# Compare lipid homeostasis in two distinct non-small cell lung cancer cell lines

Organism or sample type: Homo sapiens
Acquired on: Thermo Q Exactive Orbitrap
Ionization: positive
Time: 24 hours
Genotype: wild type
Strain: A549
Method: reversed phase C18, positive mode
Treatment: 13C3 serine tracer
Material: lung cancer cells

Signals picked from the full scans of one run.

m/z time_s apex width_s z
624.6197 867 1.1e6 6 1
661.5319 867 7.8e5 12 1
786.6340 867 2.2e5 14 -
683.6660 867 2.1e5 5 -
604.6024 867 2.2e6 7 -
644.5946 867 1.7e6 7 1
605.6056 867 1.6e6 7 -
622.6129 867 9.0e5 7 -
623.6164 867 6.0e5 7 -
1268.1285 867 3.6e5 15 1
945.7029 867 2.2e5 9 1
555.5344 868 1.1e6 6 1
664.5871 868 3.2e5 10 -
883.6975 868 2.0e5 17 -
628.5512 869 1.7e6 10 1
669.5426 869 4.0e5 8 1
821.7443 869 2.8e5 20 -
633.5063 870 5.3e5 9 1
828.6845 870 3.7e5 22 1
850.6684 870 3.7e5 10 1
840.6458 871 4.6e5 8 1
329.1568 871 3.3e5 272 -
657.5430 871 2.0e5 10 -
818.6643 872 1.6e6 10 1
820.7403 872 3.7e5 12 -
686.5860 872 2.1e5 5 -
648.6288 873 2.3e6 7 -
649.6321 873 1.6e6 6 -
709.6835 873 5.9e5 6 1
707.6758 873 3.4e5 15 -
708.6814 873 2.8e5 6 -
754.6198 873 1.9e5 9 -
730.5742 873 1.9e5 9 -
688.5908 874 4.3e5 7 1
876.6870 874 3.0e5 12 1
687.5878 874 2.4e5 6 -
512.3996 874 2.3e5 219 -
802.6326 874 2.2e6 10 1
814.7140 874 4.3e5 5 -
846.5945 874 2.8e5 9 1
344.9842 874 2.8e5 225 -
882.6946 874 2.5e5 20 -
635.5009 875 1.4e6 7 1
824.6143 875 7.3e5 9 1
836.6955 875 6.8e5 7 -
597.5449 875 6.6e5 6 1
677.4853 875 3.5e5 8 -
654.6667 875 2.0e5 5 -
701.5313 876 7.3e5 7 1
657.5997 876 5.5e5 117 -
908.8660 876 2.5e5 37 -
643.5859 878 2.6e5 87 -
385.1799 878 2.3e5 211 -
850.6323 879 5.9e5 10 1
780.6260 879 4.1e5 10 1
443.2246 879 2.0e5 15 -
603.5321 880 1.2e6 8 1
852.6840 880 1.9e6 8 1
563.5394 880 1.2e6 8 1
810.6366 880 5.0e5 14 -
816.5553 880 4.7e5 51 -
948.6659 880 3.9e5 10 1
781.4581 880 3.6e5 7 -
1653.4450 880 3.2e5 24 -
279.1588 880 2.7e5 235 -
747.5746 880 2.1e5 25 -
818.3398 880 2.0e5 4 -
706.6709 880 2.0e5 9 -
828.6476 881 1.7e6 10 1
697.6593 881 6.9e5 7 1
874.6645 881 5.0e5 9 1
816.3433 881 4.5e5 6 -
736.4027 881 3.4e5 6 -
767.4439 881 3.2e5 5 -
765.4267 881 3.2e5 5 -
636.6293 881 3.0e5 6 -
668.6224 881 3.0e5 33 -
924.6185 881 3.0e5 13 1
674.5953 881 2.6e5 17 -
826.7078 881 2.5e5 8 -
704.6332 881 2.3e5 80 -
783.6488 881 2.0e5 17 -
355.2839 881 2.0e5 37 -
529.4286 881 2.0e5 43 -
681.6502 882 1.3e6 298 -
828.7164 882 4.5e5 6 -
340.0043 882 3.3e5 5 -
1494.7797 882 3.0e5 3 -
810.7097 882 2.9e5 6 -
379.3929 882 2.6e5 7 -
872.6106 882 2.6e5 10 -
922.3883 882 2.3e5 3 -
827.7142 882 2.3e5 10 -
779.6943 882 2.2e5 21 -
885.8852 882 1.9e5 11 -
909.8675 882 1.8e5 34 -
850.7021 883 9.0e5 7 -
492.4260 883 5.5e5 299 -
848.6925 883 5.3e5 9 1
303.2166 883 3.4e5 257 -
669.5421 883 2.8e5 5 -
664.5880 883 2.6e5 5 -
817.5655 883 2.3e5 34 -
743.5476 883 2.0e5 98 -
719.6425 883 2.0e5 4 -
834.5222 883 1.9e5 7 -
848.6037 883 1.9e5 6 -
877.8593 883 1.8e5 13 -
691.6237 884 2.2e6 20 1
385.2344 884 1.5e6 269 -
1647.4493 884 1.3e6 28 -
703.5532 884 2.5e5 61 -
367.3200 885 5.0e5 9 -
325.3097 885 2.0e5 220 -
547.4390 885 2.0e5 47 -
906.2592 886 1.2e6 6 1
673.5910 886 4.6e5 17 -
876.7971 886 1.9e5 6 -
1648.4483 887 1.8e6 28 1
711.5471 887 1.6e6 17 1
822.6732 887 1.1e6 10 1
1646.4485 887 8.7e5 27 -
897.6571 887 3.8e5 7 1
892.6767 887 2.6e6 13 1
623.5606 887 4.8e5 9 1
626.6355 887 4.6e5 7 1
676.6599 887 4.1e5 11 1
624.6290 887 3.3e5 7 1
950.6353 887 3.1e5 13 1
656.6344 887 2.8e5 6 1
698.6327 887 2.8e5 7 -
1517.4226 887 2.4e5 4 1
716.6526 887 2.3e5 7 -
696.6267 887 2.2e5 9 1
339.2890 888 1.5e6 8 1
661.5153 888 7.3e5 8 1
727.5444 888 2.9e5 8 -
974.6814 889 2.6e5 13 1
740.6753 890 8.7e5 13 1
859.7292 890 3.9e5 10 1
655.5671 890 2.1e5 5 -
854.6556 891 1.6e6 7 1
852.6469 891 1.3e6 8 1
876.6371 891 4.9e5 7 1
874.6277 891 4.0e5 7 1
745.6317 891 3.2e5 13 -
947.9118 892 2.1e6 7 1
844.7316 892 3.8e5 9 -
845.7370 892 3.6e5 9 -
896.6087 892 2.0e5 3 -
898.6165 892 1.9e5 6 -
688.6207 893 2.1e6 6 -
689.6243 893 1.6e6 6 -
668.6487 893 1.2e6 7 1
851.6987 893 9.5e5 10 -
853.7036 893 8.3e5 9 1
692.6333 893 5.1e5 5 -
856.7223 893 4.6e5 7 1
666.6379 893 4.2e5 6 1
649.6322 894 2.2e6 6 -
878.7048 894 1.5e6 7 1
838.7159 894 7.2e5 7 -
840.7183 894 6.3e5 4 -
706.6014 894 2.3e5 6 -
382.3006 894 2.3e5 182 -
569.4211 894 2.1e5 26 -
989.8624 894 1.8e6 7 1
1040.9699 894 6.5e5 6 1
1026.9302 894 6.2e5 8 1
674.6317 894 4.5e5 6 1
918.6935 895 7.6e5 23 1
878.6626 895 4.1e5 9 1
660.6151 896 2.0e6 22 1
620.6249 896 1.1e6 7 1
638.6356 896 5.5e5 7 1
637.6312 896 3.1e5 8 -
618.6184 897 1.2e6 7 1
658.6113 897 1.1e6 7 1
636.6288 897 4.7e5 7 -
944.7111 897 4.2e5 10 1
896.7108 898 2.3e6 18 1
671.5579 898 1.0e6 11 1
666.6034 898 9.8e5 11 1
631.5658 898 4.2e5 11 1
900.8027 898 2.3e5 28 1
894.6946 899 1.4e6 10 1
916.6775 899 3.9e5 9 1
721.5740 901 2.3e5 7 -
644.6341 901 1.9e5 8 -
716.6173 901 1.9e5 5 -
717.6138 901 1.9e5 73 -
646.6406 902 3.8e5 7 1
920.7113 904 1.7e6 11 1
1246.1638 904 5.4e5 8 1
814.6971 904 2.9e5 24 -
816.6480 904 2.4e5 21 1
942.6934 905 4.8e5 11 1
786.6372 906 1.0e6 9 1
1288.1151 906 4.8e5 9 1
283.2628 906 3.5e5 269 -
